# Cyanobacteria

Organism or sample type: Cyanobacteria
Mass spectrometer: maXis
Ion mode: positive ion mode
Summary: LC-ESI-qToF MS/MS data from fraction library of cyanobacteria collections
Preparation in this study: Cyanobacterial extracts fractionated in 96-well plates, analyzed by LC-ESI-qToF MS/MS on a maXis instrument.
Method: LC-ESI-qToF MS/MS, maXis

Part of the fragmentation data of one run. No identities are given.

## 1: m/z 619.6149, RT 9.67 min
m/z 545.255, 1000; 617.407, 618; 564.271, 450; 363.249, 392; 573.250, 334; 605.283, 334; 422.245, 282; 477.240, 258; 324.288, 251; 591.254, 244; 535.267, 234; 546.256, 223; 477.210, 217; 439.476, 210; 275.072, 196; 331.141, 196; 499.208, 189; 548.261, 189; 402.246, 179; 451.745, 179; 511.293, 179; 549.373, 179

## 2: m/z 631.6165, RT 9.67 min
m/z 629.436, 1000; 362.933, 821; 279.195, 642; 149.130, 585; 158.962, 545; 576.770, 471; 628.415, 471; 629.927, 447; 287.239, 414; 290.184, 414; 563.468, 414; 220.934, 398; 376.293, 398; 614.447, 390; 154.125, 382; 323.248, 382; 498.913, 382; 597.457, 382; 287.154, 374; 305.122, 374; 179.140, 358; 200.140, 358

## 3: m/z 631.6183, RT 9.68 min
m/z 376.250, 1000; 362.935, 854; 375.250, 830; 498.899, 691; 279.195, 651; 226.950, 610; 162.956, 456; 629.447, 431; 599.409, 423; 541.266, 415; 628.380, 390; 567.201, 382; 337.215, 374; 628.467, 374; 123.117, 366; 455.202, 358; 163.037, 350; 250.882, 333; 263.120, 333; 504.178, 333; 506.266, 333; 130.831, 325

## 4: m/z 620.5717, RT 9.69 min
m/z 545.254, 1000; 605.275, 838; 573.247, 375; 618.408, 373; 606.278, 304; 617.403, 235; 564.270, 224; 363.253, 198; 535.270, 168; 574.254, 166; 363.224, 151; 191.184, 129; 364.256, 123; 312.320, 114; 270.874, 112; 312.169, 112; 365.225, 112; 601.369, 112; 268.127, 110; 324.291, 106; 509.387, 104; 523.604, 101

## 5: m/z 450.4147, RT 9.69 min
m/z 288.204, 1000; 226.946, 963; 276.946, 945; 385.223, 927; 445.214, 927; 243.941, 855; 192.101, 837; 151.112, 818; 221.056, 818; 420.180, 818; 268.854, 800; 442.204, 800; 183.135, 782; 381.300, 764; 447.301, 764; 134.055, 745; 139.115, 745; 235.194, 727; 429.230, 727; 208.105, 691; 216.181, 691; 448.340, 691

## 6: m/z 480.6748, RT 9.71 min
m/z 441.332, 1000; 217.101, 918; 168.075, 902; 477.360, 820; 442.317, 803; 206.950, 787; 477.411, 754; 164.154, 738; 146.120, 721; 193.084, 721; 256.268, 721; 421.348, 721; 315.055, 705; 137.018, 688; 379.287, 688; 452.135, 688; 478.341, 688; 227.127, 672; 478.274, 672; 140.070, 656; 202.078, 656; 209.119, 639

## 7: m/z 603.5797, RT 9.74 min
m/z 601.392, 1000; 407.271, 948; 350.235, 928; 348.226, 804; 279.188, 763; 347.218, 752; 406.274, 649; 359.223, 567; 105.070, 526; 226.954, 515; 349.230, 505; 533.374, 505; 282.283, 495; 471.378, 485; 581.371, 485; 601.470, 485; 137.095, 474; 557.401, 474; 191.176, 464; 459.044, 464; 166.998, 454; 584.439, 454

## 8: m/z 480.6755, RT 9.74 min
m/z 193.048, 1000; 275.194, 911; 443.259, 893; 478.363, 857; 295.283, 839; 265.968, 821; 437.040, 804; 418.310, 768; 241.940, 750; 477.347, 750; 326.339, 732; 147.117, 714; 151.156, 714; 301.815, 714; 348.979, 714; 412.341, 714; 463.334, 714; 478.263, 696; 478.310, 696; 441.330, 679; 446.284, 661; 268.234, 625

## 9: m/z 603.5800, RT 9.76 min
m/z 601.368, 1000; 601.413, 852; 347.221, 539; 226.950, 515; 406.271, 438; 600.935, 397; 599.893, 361; 309.247, 349; 247.098, 337; 282.275, 337; 301.293, 331; 577.898, 314; 149.098, 302; 316.122, 302; 547.282, 296; 189.115, 290; 244.173, 290; 254.221, 290; 506.889, 290; 465.216, 278; 96.085, 272; 328.294, 272

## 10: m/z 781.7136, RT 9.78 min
m/z 693.417, 1000; 469.278, 338; 226.949, 296; 185.045, 279; 541.296, 247; 373.109, 240; 555.306, 237; 430.910, 231; 764.501, 231; 695.428, 227; 644.378, 224; 611.367, 214; 466.522, 211; 779.494, 208; 207.179, 198; 778.360, 198; 780.050, 195; 778.557, 192; 106.949, 188; 242.930, 188; 716.408, 188; 652.417, 185

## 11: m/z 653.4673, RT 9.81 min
m/z 566.288, 1000; 567.288, 571; 651.450, 401; 650.470, 384; 551.258, 357; 651.496, 351; 226.948, 287; 593.274, 284; 651.411, 284; 600.555, 281; 507.280, 279; 479.243, 253; 538.251, 251; 649.455, 203; 508.275, 198; 651.311, 195; 477.585, 192; 426.193, 181; 561.232, 173; 229.011, 162; 410.474, 159; 594.273, 156

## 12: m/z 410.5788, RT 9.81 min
m/z 408.315, 1000; 343.131, 823; 396.263, 823; 277.178, 764; 338.206, 764; 406.219, 662; 161.135, 647; 283.089, 647; 335.307, 647; 390.785, 647; 336.328, 588; 371.154, 588; 187.227, 574; 397.194, 574; 255.120, 544; 187.148, 530; 249.104, 530; 381.386, 530; 183.006, 515; 301.169, 515; 408.280, 397
